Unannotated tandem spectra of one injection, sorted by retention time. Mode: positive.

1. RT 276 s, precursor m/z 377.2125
mz | Rel. Int.
:--- | :---
235.1303 | 100
236.1356 | 41
290.1851 | 96
291.1878 | 19
315.1626 | 13
322.1865 | 13
331.1910 | 33
333.1728 | 24
359.2200 | 34
360.2188 | 16

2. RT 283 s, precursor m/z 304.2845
mz | Rel. Int.
:--- | :---
54.9186 | 56
91.0667 | 61
173.1001 | 61
190.1484 | 60
209.0865 | 66
212.2387 | 97
219.1002 | 62
260.1634 | 66
270.1705 | 64
302.2180 | 100

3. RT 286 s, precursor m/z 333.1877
mz | Rel. Int.
:--- | :---
166.0964 | 11
205.1189 | 13
206.1203 | 11
246.1592 | 100
247.1612 | 15
278.1527 | 14
313.1817 | 11
316.1870 | 10
331.1845 | 18
331.2683 | 12

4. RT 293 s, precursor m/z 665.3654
mz | Rel. Int.
:--- | :---
227.1048 | 16
229.0798 | 13
267.1296 | 16
268.1330 | 13
300.1321 | 13
309.1357 | 17
333.2107 | 11
353.1743 | 11
355.1852 | 100
356.1882 | 32

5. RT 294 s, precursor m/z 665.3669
mz | Rel. Int.
:--- | :---
227.1028 | 8
230.0891 | 8
267.1281 | 10
268.1360 | 34
285.1373 | 9
333.2029 | 8
335.1534 | 9
337.1801 | 12
355.1863 | 100
356.1893 | 22

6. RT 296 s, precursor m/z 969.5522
mz | Rel. Int.
:--- | :---
223.0627 | 14
251.0945 | 17
291.1278 | 23
331.1586 | 74
332.1599 | 19
349.1696 | 100
350.1725 | 20
367.1790 | 17
543.2986 | 17
659.3799 | 18

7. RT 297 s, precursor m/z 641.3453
mz | Rel. Int.
:--- | :---
206.1282 | 9
207.0995 | 25
246.1589 | 9
247.1316 | 5
287.1611 | 14
315.1920 | 17
316.2001 | 8
331.1586 | 5
333.2043 | 100
334.2089 | 33

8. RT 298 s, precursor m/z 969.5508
mz | Rel. Int.
:--- | :---
211.0638 | 15
251.0959 | 18
291.1266 | 39
309.1387 | 18
331.1574 | 100
332.1597 | 17
349.1686 | 81
367.1784 | 21
583.3322 | 14
641.3700 | 19

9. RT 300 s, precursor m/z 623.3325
mz | Rel. Int.
:--- | :---
159.1186 | 10
207.0994 | 20
275.1985 | 10
309.2019 | 18
315.1935 | 100
316.1955 | 20
331.1599 | 17
333.2025 | 20
334.2060 | 11
349.1677 | 12

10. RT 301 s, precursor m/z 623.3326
mz | Rel. Int.
:--- | :---
207.0976 | 29
208.1045 | 24
309.1995 | 29
310.2079 | 23
315.1931 | 100
316.1974 | 32
331.1594 | 19
333.2052 | 19
334.2103 | 33
335.2184 | 17

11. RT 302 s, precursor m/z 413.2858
mz | Rel. Int.
:--- | :---
135.1178 | 16
206.1255 | 36
207.0945 | 19
247.1327 | 52
275.1613 | 16
287.1637 | 25
315.1909 | 32
316.1965 | 15
333.2046 | 100
334.2068 | 28

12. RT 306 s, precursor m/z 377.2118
mz | Rel. Int.
:--- | :---
235.1306 | 100
236.1333 | 21
250.1509 | 33
251.1237 | 21
289.1782 | 23
292.2002 | 43
331.1900 | 41
360.2219 | 21
375.2130 | 75
375.2623 | 22

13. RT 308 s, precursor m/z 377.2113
mz | Rel. Int.
:--- | :---
235.1313 | 100
250.1546 | 53
275.1617 | 44
288.1705 | 58
292.2015 | 29
331.1848 | 26
333.1396 | 32
333.2011 | 33
355.1555 | 31
375.2147 | 98

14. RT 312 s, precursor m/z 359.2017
mz | Rel. Int.
:--- | :---
189.0911 | 61
230.1245 | 93
269.1516 | 50
271.1285 | 91
312.1563 | 53
339.1553 | 54
339.1952 | 59
357.1512 | 55
357.2049 | 100
357.2568 | 95

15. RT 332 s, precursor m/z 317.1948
mz | Rel. Int.
:--- | :---
183.1149 | 26
189.1357 | 26
215.1407 | 38
245.1582 | 32
263.1805 | 30
273.1833 | 35
289.2134 | 36
299.2029 | 100
315.1910 | 63
315.2308 | 72

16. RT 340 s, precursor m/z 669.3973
mz | Rel. Int.
:--- | :---
206.1255 | 26
228.1103 | 21
335.2181 | 89
339.1956 | 16
349.1967 | 17
356.1920 | 16
357.2010 | 100
358.2123 | 47
359.2186 | 33
360.2271 | 16

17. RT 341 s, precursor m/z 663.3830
mz | Rel. Int.
:--- | :---
221.0821 | 47
239.0942 | 62
240.0977 | 17
251.0953 | 36
269.1049 | 60
333.1704 | 55
334.1754 | 22
349.1996 | 100
351.1844 | 48
369.1923 | 17

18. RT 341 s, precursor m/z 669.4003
mz | Rel. Int.
:--- | :---
206.1284 | 20
228.1107 | 22
245.1121 | 11
247.1287 | 17
317.2117 | 18
335.2204 | 55
339.1855 | 12
357.2031 | 100
358.2062 | 26
359.2166 | 30

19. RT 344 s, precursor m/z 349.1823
mz | Rel. Int.
:--- | :---
197.1269 | 57
206.1242 | 49
225.1030 | 51
237.0796 | 55
269.1082 | 69
303.1932 | 50
305.9301 | 54
312.1119 | 56
327.2049 | 51
333.1746 | 100

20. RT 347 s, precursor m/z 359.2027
mz | Rel. Int.
:--- | :---
173.0933 | 20
193.0831 | 100
195.1031 | 24
229.0811 | 35
269.1167 | 24
273.1446 | 24
313.1778 | 33
339.1901 | 29
342.2204 | 20
357.1991 | 40

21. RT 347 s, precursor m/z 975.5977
mz | Rel. Int.
:--- | :---
211.0635 | 41
223.0643 | 24
229.0763 | 24
333.1740 | 100
334.1761 | 20
351.1840 | 73
369.1907 | 22
505.2834 | 43
627.3890 | 17
663.4129 | 22

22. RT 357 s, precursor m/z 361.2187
mz | Rel. Int.
:--- | :---
131.0585 | 14
223.1455 | 14
230.1255 | 13
232.1400 | 16
249.9137 | 14
271.1306 | 100
272.1358 | 19
289.1854 | 14
341.2052 | 18
359.2176 | 36

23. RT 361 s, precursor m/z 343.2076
mz | Rel. Int.
:--- | :---
147.1183 | 36
157.0988 | 47
161.0656 | 36
171.1266 | 41
247.0782 | 40
282.0490 | 36
325.2175 | 100
326.2169 | 43
327.2378 | 40
341.2125 | 49

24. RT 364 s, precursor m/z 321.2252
mz | Rel. Int.
:--- | :---
117.0697 | 26
139.1146 | 32
149.0942 | 23
159.0852 | 19
161.0966 | 45
223.1694 | 21
283.2079 | 26
301.2138 | 74
303.2260 | 43
319.2236 | 100

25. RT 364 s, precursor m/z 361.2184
mz | Rel. Int.
:--- | :---
175.1117 | 40
178.1056 | 20
190.0976 | 60
207.0977 | 40
210.1122 | 19
219.0993 | 40
231.1012 | 37
232.1007 | 25
301.2275 | 20
359.2207 | 100

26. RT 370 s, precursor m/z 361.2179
mz | Rel. Int.
:--- | :---
105.0692 | 65
121.0677 | 56
191.1651 | 32
215.1392 | 43
231.0984 | 85
301.2136 | 39
318.2423 | 51
341.2117 | 38
343.2192 | 32
359.2173 | 100

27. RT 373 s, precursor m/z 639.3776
mz | Rel. Int.
:--- | :---
205.1178 | 15
206.1300 | 10
246.1594 | 32
261.1432 | 14
287.1597 | 45
288.1662 | 11
315.1947 | 11
333.2047 | 100
334.2075 | 13
554.3049 | 12

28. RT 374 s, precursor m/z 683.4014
mz | Rel. Int.
:--- | :---
247.0931 | 53
249.1151 | 60
287.1818 | 58
349.2010 | 100
369.1834 | 59
371.1609 | 91
377.2404 | 80
412.1985 | 67
534.9650 | 55
557.2888 | 73

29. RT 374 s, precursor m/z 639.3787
mz | Rel. Int.
:--- | :---
101.0641 | 6
206.1273 | 13
275.1593 | 8
287.1614 | 69
315.1874 | 12
331.1923 | 8
332.1819 | 9
333.2048 | 100
334.2072 | 9
553.3090 | 7

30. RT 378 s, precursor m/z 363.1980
mz | Rel. Int.
:--- | :---
163.1101 | 22
191.1065 | 30
229.0710 | 27
232.1443 | 41
233.1452 | 27
257.7136 | 41
273.1498 | 69
319.1590 | 26
343.2315 | 26
361.2302 | 100

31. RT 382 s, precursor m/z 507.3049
mz | Rel. Int.
:--- | :---
163.0437 | 64
171.0618 | 73
199.1184 | 70
211.0636 | 94
221.0514 | 67
229.0775 | 64
291.0768 | 64
441.1768 | 67
448.0168 | 75
505.2469 | 100

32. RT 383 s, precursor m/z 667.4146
mz | Rel. Int.
:--- | :---
211.0640 | 100
212.0691 | 25
229.0756 | 64
335.1890 | 87
353.1998 | 73
354.1992 | 22
369.1920 | 23
371.2090 | 25
383.1702 | 20
507.2986 | 36

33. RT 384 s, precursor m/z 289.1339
mz | Rel. Int.
:--- | :---
104.9053 | 38
144.1088 | 40
145.0770 | 36
145.1046 | 37
154.1842 | 44
196.1416 | 36
205.0910 | 37
207.1425 | 64
211.0650 | 100
251.2063 | 35

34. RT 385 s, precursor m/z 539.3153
mz | Rel. Int.
:--- | :---
205.1081 | 6
207.0938 | 6
229.0771 | 8
261.1527 | 8
289.1476 | 100
290.1524 | 25
290.1934 | 8
291.1533 | 7
307.1567 | 43
308.1561 | 22

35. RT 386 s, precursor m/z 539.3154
mz | Rel. Int.
:--- | :---
149.1015 | 5
249.0836 | 6
289.1471 | 100
290.1541 | 26
291.1453 | 6
305.1576 | 6
307.1577 | 34
308.1627 | 8
405.1458 | 5
432.9968 | 5

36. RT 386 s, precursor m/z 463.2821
mz | Rel. Int.
:--- | :---
171.0583 | 74
178.0947 | 61
191.1071 | 61
233.1550 | 61
289.1540 | 100
291.1855 | 58
301.1450 | 59
305.2132 | 70
326.7045 | 58
417.2688 | 59

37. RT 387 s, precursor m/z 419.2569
mz | Rel. Int.
:--- | :---
147.0840 | 30
219.0990 | 38
259.1286 | 34
288.1301 | 34
289.1454 | 65
331.1482 | 34
338.2358 | 44
341.2132 | 36
385.2381 | 100
417.2712 | 33

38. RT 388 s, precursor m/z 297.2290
mz | Rel. Int.
:--- | :---
95.0839 | 16
139.1124 | 12
141.1247 | 15
153.0905 | 13
155.1049 | 21
169.1592 | 20
183.1387 | 100
233.2233 | 11
251.2375 | 35
279.2296 | 40

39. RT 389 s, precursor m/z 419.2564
mz | Rel. Int.
:--- | :---
207.1001 | 58
221.1162 | 32
223.1362 | 29
275.1550 | 29
287.1611 | 38
338.2372 | 100
339.2428 | 29
371.2069 | 28
385.2336 | 29
417.2254 | 31

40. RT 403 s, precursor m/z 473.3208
mz | Rel. Int.
:--- | :---
119.0463 | 88
191.1046 | 78
318.1711 | 100
371.1443 | 88
389.1634 | 85
399.1677 | 76
405.2584 | 97
423.3200 | 93
433.8550 | 85
462.2019 | 95

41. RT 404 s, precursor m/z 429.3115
mz | Rel. Int.
:--- | :---
133.1056 | 30
161.1307 | 30
293.9258 | 34
297.2227 | 65
324.2559 | 36
335.1654 | 30
351.1312 | 31
393.3165 | 74
411.3250 | 100
412.3314 | 88

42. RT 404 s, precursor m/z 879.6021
mz | Rel. Int.
:--- | :---
253.9348 | 4
273.1552 | 4
448.2529 | 5
451.3179 | 100
452.3235 | 31
453.3209 | 5
469.3270 | 6
636.9273 | 4

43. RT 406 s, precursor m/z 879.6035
mz | Rel. Int.
:--- | :---
451.3182 | 100
452.3215 | 28

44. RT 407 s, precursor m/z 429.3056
mz | Rel. Int.
:--- | :---
119.0840 | 33
226.9489 | 48
229.1580 | 41
277.1861 | 34
279.2071 | 69
295.1686 | 35
381.2114 | 33
393.3178 | 35
411.3266 | 100
412.3294 | 33

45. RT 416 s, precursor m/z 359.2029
mz | Rel. Int.
:--- | :---
164.0849 | 20
173.0896 | 17
181.0857 | 21
191.0699 | 34
193.0824 | 19
232.1353 | 21
233.1157 | 100
273.1446 | 46
315.1593 | 16
344.2292 | 20

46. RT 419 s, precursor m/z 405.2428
mz | Rel. Int.
:--- | :---
207.1011 | 27
319.1869 | 51
320.1888 | 20
329.1876 | 18
335.2204 | 37
357.2043 | 22
387.2509 | 100
388.2499 | 38
402.2307 | 21
403.2411 | 28

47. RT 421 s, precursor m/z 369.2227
mz | Rel. Int.
:--- | :---
143.0358 | 100
145.1045 | 70
197.0571 | 80
197.1101 | 74
235.1591 | 90
285.0981 | 74
326.2265 | 72
344.8609 | 72
354.2148 | 77
355.9549 | 95

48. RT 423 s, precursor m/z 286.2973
mz | Rel. Int.
:--- | :---
159.1185 | 38
201.0664 | 46
215.0329 | 42
220.9379 | 100
225.0161 | 38
227.1288 | 40
229.0645 | 54
281.1029 | 47
284.2925 | 61
284.3330 | 81

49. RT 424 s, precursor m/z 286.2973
mz | Rel. Int.
:--- | :---
106.0704 | 30
125.0680 | 30
145.1019 | 36
161.1383 | 38
231.9713 | 38
240.1382 | 30
245.1323 | 34
272.1790 | 32
284.2918 | 41
284.3323 | 100

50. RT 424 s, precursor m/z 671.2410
mz | Rel. Int.
:--- | :---
345.2375 | 100
346.2417 | 33
470.1894 | 11
510.1878 | 17
521.2211 | 16
522.2280 | 11
539.2756 | 11
568.2572 | 16
594.2399 | 13
625.2684 | 14

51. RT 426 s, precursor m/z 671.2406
mz | Rel. Int.
:--- | :---
297.1279 | 13
345.2397 | 100
346.2467 | 58
521.2183 | 24
567.2593 | 19
568.2703 | 14
584.2563 | 17
653.2621 | 21
654.2715 | 13
669.3922 | 15

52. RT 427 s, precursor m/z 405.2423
mz | Rel. Int.
:--- | :---
224.1375 | 18
233.1124 | 16
237.0824 | 17
257.1318 | 16
270.0195 | 16
291.1547 | 16
387.2486 | 100
388.2517 | 17
389.2451 | 16
403.2469 | 18

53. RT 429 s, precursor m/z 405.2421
mz | Rel. Int.
:--- | :---
121.1049 | 25
223.1289 | 54
235.0887 | 23
290.1743 | 23
309.1706 | 30
327.2263 | 24
387.2508 | 100
388.2527 | 23
389.1974 | 32
403.2147 | 38

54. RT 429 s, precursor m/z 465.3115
mz | Rel. Int.
:--- | :---
200.0998 | 52
215.0972 | 49
233.1550 | 58
329.1660 | 49
336.1534 | 59
389.7363 | 54
390.2276 | 51
440.1282 | 53
447.2758 | 51
463.2957 | 100

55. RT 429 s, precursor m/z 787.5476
mz | Rel. Int.
:--- | :---
189.0848 | 8
282.8911 | 8
345.2376 | 19
346.2455 | 19
424.2126 | 9
429.2612 | 7
463.3056 | 9
465.3321 | 100
466.3399 | 25
467.3394 | 13

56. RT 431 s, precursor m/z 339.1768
mz | Rel. Int.
:--- | :---
95.0520 | 54
121.0720 | 47
135.1142 | 80
170.1875 | 47
207.1031 | 59
293.2171 | 84
305.2550 | 59
309.1856 | 50
337.1060 | 100
337.2299 | 51

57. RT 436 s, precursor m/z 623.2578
mz | Rel. Int.
:--- | :---
277.1929 | 30
322.2487 | 30
406.2404 | 26
561.2521 | 100
562.2543 | 34
563.2676 | 47
598.1680 | 27
617.2721 | 30
619.4407 | 65
620.4357 | 28

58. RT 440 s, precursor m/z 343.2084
mz | Rel. Int.
:--- | :---
121.0873 | 77
127.9984 | 79
137.0980 | 82
156.1100 | 80
171.0609 | 80
247.1305 | 80
312.0764 | 79
320.7033 | 92
327.2407 | 100
331.1707 | 84

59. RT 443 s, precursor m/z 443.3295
mz | Rel. Int.
:--- | :---
133.1029 | 43
147.1214 | 38
159.1199 | 27
179.1749 | 26
279.2117 | 27
297.2202 | 71
407.3290 | 29
408.3358 | 32
425.3400 | 100
426.3450 | 44

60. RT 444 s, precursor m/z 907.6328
mz | Rel. Int.
:--- | :---
465.3339 | 100
466.3364 | 38
467.3397 | 8

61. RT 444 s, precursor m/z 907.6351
mz | Rel. Int.
:--- | :---
465.3343 | 100
466.3364 | 34
467.3376 | 6

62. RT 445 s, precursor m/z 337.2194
mz | Rel. Int.
:--- | :---
47.9447 | 8
109.0633 | 7
131.0813 | 7
132.0492 | 8
223.1276 | 8
235.1306 | 100
236.1310 | 24
289.2138 | 7
291.1957 | 9
320.2367 | 12

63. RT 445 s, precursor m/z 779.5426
mz | Rel. Int.
:--- | :---
169.0315 | 6
211.0535 | 5
235.1306 | 6
337.1046 | 16
337.2293 | 11
356.9241 | 5
441.3169 | 9
465.3331 | 100
466.3344 | 31
467.3365 | 7

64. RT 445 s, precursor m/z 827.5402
mz | Rel. Int.
:--- | :---
315.2135 | 6
370.9331 | 6
383.2083 | 7
385.2346 | 21
386.2408 | 14
389.2253 | 6
465.3333 | 100
466.3360 | 32
467.3377 | 6
481.3076 | 7

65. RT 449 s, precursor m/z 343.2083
mz | Rel. Int.
:--- | :---
137.0234 | 10
145.1066 | 10
154.0927 | 10
164.0795 | 11
193.1262 | 12
202.8794 | 10
223.0085 | 12
245.0325 | 11
302.9156 | 12
341.1793 | 100

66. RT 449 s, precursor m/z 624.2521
mz | Rel. Int.
:--- | :---
465.2241 | 23
487.2120 | 24
501.2260 | 22
504.2432 | 27
518.2464 | 20
520.2835 | 29
531.2594 | 23
547.2478 | 27
606.2692 | 100
607.2723 | 58

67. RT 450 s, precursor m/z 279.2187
mz | Rel. Int.
:--- | :---
95.0883 | 65
109.1020 | 59
123.1178 | 100
137.1324 | 66
151.1485 | 41
173.1301 | 37
205.1623 | 39
223.1679 | 53
243.2118 | 40
261.2222 | 40

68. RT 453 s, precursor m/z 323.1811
mz | Rel. Int.
:--- | :---
95.8940 | 32
125.0958 | 31
146.1038 | 32
149.0975 | 39
200.1363 | 32
247.1181 | 32
249.1935 | 32
275.2007 | 100
317.1886 | 30
321.2434 | 43

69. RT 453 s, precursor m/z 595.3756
mz | Rel. Int.
:--- | :---
270.3108 | 6
301.2036 | 8
317.1349 | 7
317.1769 | 100
318.1826 | 15
323.1972 | 8
335.1890 | 31
336.1990 | 13
498.1785 | 7
521.1451 | 6

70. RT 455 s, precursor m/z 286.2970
mz | Rel. Int.
:--- | :---
122.0573 | 51
123.1128 | 56
155.0331 | 59
207.1382 | 56
257.7739 | 61
266.2103 | 71
266.2850 | 58
267.1565 | 76
268.2991 | 52
284.3290 | 100

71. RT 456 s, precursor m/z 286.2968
mz | Rel. Int.
:--- | :---
127.1443 | 30
177.9619 | 32
185.1293 | 31
206.0554 | 39
220.9340 | 35
248.1842 | 44
267.1622 | 100
271.1556 | 69
276.1201 | 33
284.3321 | 31

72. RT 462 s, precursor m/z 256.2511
mz | Rel. Int.
:--- | :---
97.0337 | 75
116.1072 | 65
116.8955 | 85
160.9743 | 100
167.1455 | 75
184.9292 | 85
216.0968 | 73
218.1937 | 65
239.0911 | 69
254.0777 | 75

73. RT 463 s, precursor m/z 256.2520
mz | Rel. Int.
:--- | :---
97.9947 | 57
102.0912 | 100
106.9969 | 58
133.1057 | 58
135.1200 | 57
140.1538 | 62
144.9870 | 57
157.0893 | 58
163.0871 | 61
232.9244 | 54

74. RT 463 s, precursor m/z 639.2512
mz | Rel. Int.
:--- | :---
95.0870 | 27
173.1367 | 22
263.0668 | 22
289.0840 | 23
344.8499 | 22
477.1917 | 25
478.2029 | 25
524.2352 | 23
579.2590 | 100
580.2617 | 34

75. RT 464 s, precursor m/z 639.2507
mz | Rel. Int.
:--- | :---
226.9490 | 13
457.2556 | 14
479.2033 | 29
491.2042 | 22
534.2108 | 14
551.2245 | 16
579.2623 | 100
580.2623 | 48
581.2592 | 25
622.3949 | 13

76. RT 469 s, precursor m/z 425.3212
mz | Rel. Int.
:--- | :---
157.0992 | 55
161.1297 | 45
162.1429 | 45
199.1486 | 55
259.1643 | 46
285.1856 | 100
288.9199 | 74
315.2257 | 45
379.3372 | 96
380.3449 | 52

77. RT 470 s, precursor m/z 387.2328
mz | Rel. Int.
:--- | :---
217.1188 | 50
258.1583 | 87
259.1592 | 23
261.1428 | 14
275.1626 | 12
299.1619 | 100
301.1735 | 24
315.1906 | 14
369.2412 | 24
385.2379 | 12

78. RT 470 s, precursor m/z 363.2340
mz | Rel. Int.
:--- | :---
135.0760 | 23
226.9491 | 15
234.1597 | 100
235.1271 | 15
235.1608 | 20
263.1618 | 16
275.1621 | 66
286.3102 | 13
330.0798 | 13
345.2425 | 19

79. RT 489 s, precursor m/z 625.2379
mz | Rel. Int.
:--- | :---
452.2170 | 36
466.2375 | 46
493.2541 | 37
494.2622 | 37
503.2517 | 29
504.2449 | 48
521.2548 | 35
538.2551 | 100
565.2441 | 45
566.2501 | 30

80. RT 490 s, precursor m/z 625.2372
mz | Rel. Int.
:--- | :---
451.2104 | 80
465.2335 | 52
466.2361 | 38
492.2156 | 68
493.2557 | 38
494.2673 | 38
521.2538 | 47
522.2623 | 47
538.2562 | 100
565.2449 | 65

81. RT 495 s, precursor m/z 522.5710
mz | Rel. Int.
:--- | :---
234.1865 | 86
248.9519 | 92
279.0881 | 83
286.0364 | 78
325.2746 | 80
438.6851 | 100
446.2245 | 81
455.1741 | 86
505.3592 | 83
519.3071 | 85

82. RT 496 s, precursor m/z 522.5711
mz | Rel. Int.
:--- | :---
168.0755 | 74
170.9309 | 68
196.0681 | 100
228.0807 | 62
263.9292 | 65
302.2097 | 54
310.0829 | 62
442.6999 | 55
446.7205 | 56
449.1804 | 71

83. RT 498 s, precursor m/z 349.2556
mz | Rel. Int.
:--- | :---
124.9969 | 76
131.0630 | 65
173.1366 | 93
177.1134 | 76
203.1332 | 100
206.9363 | 65
213.1722 | 78
304.2127 | 82
325.2032 | 69
326.1759 | 71

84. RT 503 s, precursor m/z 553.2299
mz | Rel. Int.
:--- | :---
145.1090 | 42
157.1014 | 48
200.9517 | 43
281.9175 | 57
338.1263 | 59
419.1867 | 45
527.9772 | 46
550.3363 | 46
551.3544 | 100
551.6340 | 48

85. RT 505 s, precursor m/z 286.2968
mz | Rel. Int.
:--- | :---
137.1398 | 54
147.1152 | 41
174.0304 | 40
178.1077 | 45
218.9198 | 35
220.9300 | 41
245.1849 | 36
268.2967 | 33
284.2954 | 100
284.3305 | 38

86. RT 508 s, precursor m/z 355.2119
mz | Rel. Int.
:--- | :---
215.1091 | 47
220.9375 | 100
275.1722 | 50
287.6882 | 38
288.9554 | 42
295.2685 | 48
313.2852 | 69
314.2957 | 61
325.2137 | 39
331.3028 | 48

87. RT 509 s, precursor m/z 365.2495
mz | Rel. Int.
:--- | :---
235.1308 | 100
236.1328 | 10
347.2559 | 12

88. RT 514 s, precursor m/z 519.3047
mz | Rel. Int.
:--- | :---
97.1024 | 88
136.0378 | 81
136.0819 | 88
144.0923 | 93
270.3072 | 71
289.1350 | 100
316.0449 | 75
323.1642 | 88
450.8192 | 75
517.3685 | 88

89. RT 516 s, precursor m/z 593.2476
mz | Rel. Int.
:--- | :---
433.2439 | 11
460.2257 | 16
461.2285 | 21
461.2728 | 10
473.2338 | 14
492.2531 | 11
505.2259 | 17
533.2535 | 100
534.2607 | 36
591.3694 | 10

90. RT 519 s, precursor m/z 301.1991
mz | Rel. Int.
:--- | :---
154.0782 | 72
171.0847 | 76
186.1519 | 75
225.0585 | 66
241.1575 | 76
249.1249 | 66
258.2826 | 100
263.0702 | 80
265.8795 | 66
299.2057 | 66

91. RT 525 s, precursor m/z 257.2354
mz | Rel. Int.
:--- | :---
103.0748 | 68
104.0755 | 63
111.0826 | 66
117.0912 | 100
121.0996 | 93
137.1311 | 61
149.1293 | 70
153.1273 | 98
173.1558 | 59
177.1627 | 63

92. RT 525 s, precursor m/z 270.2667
mz | Rel. Int.
:--- | :---
101.0063 | 67
194.0960 | 70
201.0840 | 79
232.2691 | 100
240.2406 | 67
244.8682 | 75
254.8721 | 89
255.0275 | 84

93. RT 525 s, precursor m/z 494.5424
mz | Rel. Int.
:--- | :---
126.0630 | 60
197.0490 | 64
207.1000 | 74
218.8677 | 63
219.1017 | 64
226.0659 | 66
242.2840 | 100
331.2137 | 76
333.1643 | 62
431.1487 | 63

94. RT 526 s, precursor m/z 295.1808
mz | Rel. Int.
:--- | :---
136.0890 | 9
139.1098 | 6
151.1502 | 10
160.1367 | 20
221.2354 | 5
230.1508 | 6
239.2368 | 13
257.1964 | 6
257.2492 | 100
293.2413 | 10

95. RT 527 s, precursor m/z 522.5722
mz | Rel. Int.
:--- | :---
185.0514 | 58
247.1314 | 55
270.3165 | 100
295.1938 | 66
302.2105 | 58
333.2126 | 65
408.2334 | 65
467.3600 | 60
483.6904 | 76
484.3384 | 55

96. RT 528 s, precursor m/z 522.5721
mz | Rel. Int.
:--- | :---
222.1187 | 86
265.1406 | 74
270.3285 | 85
271.3336 | 78
314.2329 | 97
452.7234 | 75
475.2365 | 75
489.3005 | 95
519.3259 | 78
520.9107 | 100

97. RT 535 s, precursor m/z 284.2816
mz | Rel. Int.
:--- | :---
116.1073 | 65
123.0843 | 69
173.1711 | 71
196.0919 | 74
234.1382 | 69
235.1412 | 79
243.1428 | 81
265.2526 | 100
269.1838 | 66
273.9722 | 78

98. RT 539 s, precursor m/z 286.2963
mz | Rel. Int.
:--- | :---
106.0891 | 19
134.0166 | 18
142.1305 | 16
142.9122 | 16
143.1097 | 17
158.9633 | 15
164.1539 | 16
266.2562 | 24
268.2958 | 15
284.2949 | 100

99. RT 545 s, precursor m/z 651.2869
mz | Rel. Int.
:--- | :---
226.9560 | 14
489.2162 | 15
518.2817 | 14
561.2847 | 72
562.2907 | 15
574.2934 | 14
589.2795 | 100
590.2820 | 62
591.2962 | 75
601.2777 | 35

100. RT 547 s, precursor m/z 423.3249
mz | Rel. Int.
:--- | :---
153.0546 | 37
201.1711 | 29
226.9487 | 67
260.1311 | 33
271.7789 | 35
288.9186 | 100
296.3329 | 32
343.3804 | 37
399.1357 | 38
408.1963 | 30

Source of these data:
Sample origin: Cyanobacteria
Acquired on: maXis
Preparation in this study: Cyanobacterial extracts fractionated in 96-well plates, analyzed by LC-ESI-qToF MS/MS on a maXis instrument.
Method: LC-ESI-qToF MS/MS, maXis
Study: Cyanobacteria
